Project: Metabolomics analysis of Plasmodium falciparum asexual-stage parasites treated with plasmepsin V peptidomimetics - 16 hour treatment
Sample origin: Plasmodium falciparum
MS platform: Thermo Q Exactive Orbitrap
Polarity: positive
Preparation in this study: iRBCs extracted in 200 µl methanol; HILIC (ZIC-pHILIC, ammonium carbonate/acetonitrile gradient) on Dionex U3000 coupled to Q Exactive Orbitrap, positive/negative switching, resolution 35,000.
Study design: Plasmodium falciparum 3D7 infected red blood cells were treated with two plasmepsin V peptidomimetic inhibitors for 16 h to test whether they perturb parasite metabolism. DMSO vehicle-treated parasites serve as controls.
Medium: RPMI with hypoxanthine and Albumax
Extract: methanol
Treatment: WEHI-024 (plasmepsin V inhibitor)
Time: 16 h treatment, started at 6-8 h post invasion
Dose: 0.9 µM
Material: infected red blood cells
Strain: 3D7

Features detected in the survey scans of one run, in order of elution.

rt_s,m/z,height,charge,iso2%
300,128.970,1.4e5,-,-
300,128.939,1.1e5,-,-
300,212.033,8.4e4,-,-
300,646.612,8.2e4,-,-
301,726.550,7.4e4,1,-
301,721.551,5.0e4,-,-
301,610.540,5.0e4,-,-
301,617.511,4.6e4,-,-
302,393.864,7.9e4,-,-
302,157.084,7.6e4,-,-
302,1074.737,6.2e4,-,-
302,169.949,5.6e4,-,-
302,695.850,5.1e4,-,-
303,413.859,1.5e5,-,-
303,174.055,8.5e4,-,-
303,641.590,7.2e4,-,-
303,90.520,7.1e4,-,-
303,87.735,6.8e4,-,-
303,86.952,6.4e4,-,-
303,1178.727,4.9e4,-,-
304,342.886,4.7e4,-,-
304,274.897,3.6e4,-,-
305,508.846,2.1e5,-,-
305,946.793,1.7e5,-,-
305,106.971,1.2e5,-,-
305,885.794,5.6e4,-,-
305,435.854,4.9e4,-,-
306,398.884,1.0e5,-,-
306,166.975,6.7e4,-,-
306,185.128,5.2e4,-,-
307,168.123,2.2e5,-,-
307,118.086,2.1e5,-,-
307,163.123,1.9e5,-,-
307,173.078,1.8e5,-,-
307,640.585,1.2e5,-,-
307,90.633,7.6e4,-,-
307,275.913,7.2e4,-,-
307,128.070,5.9e4,-,-
307,130.086,4.4e4,-,-
307,142.086,3.9e4,-,-
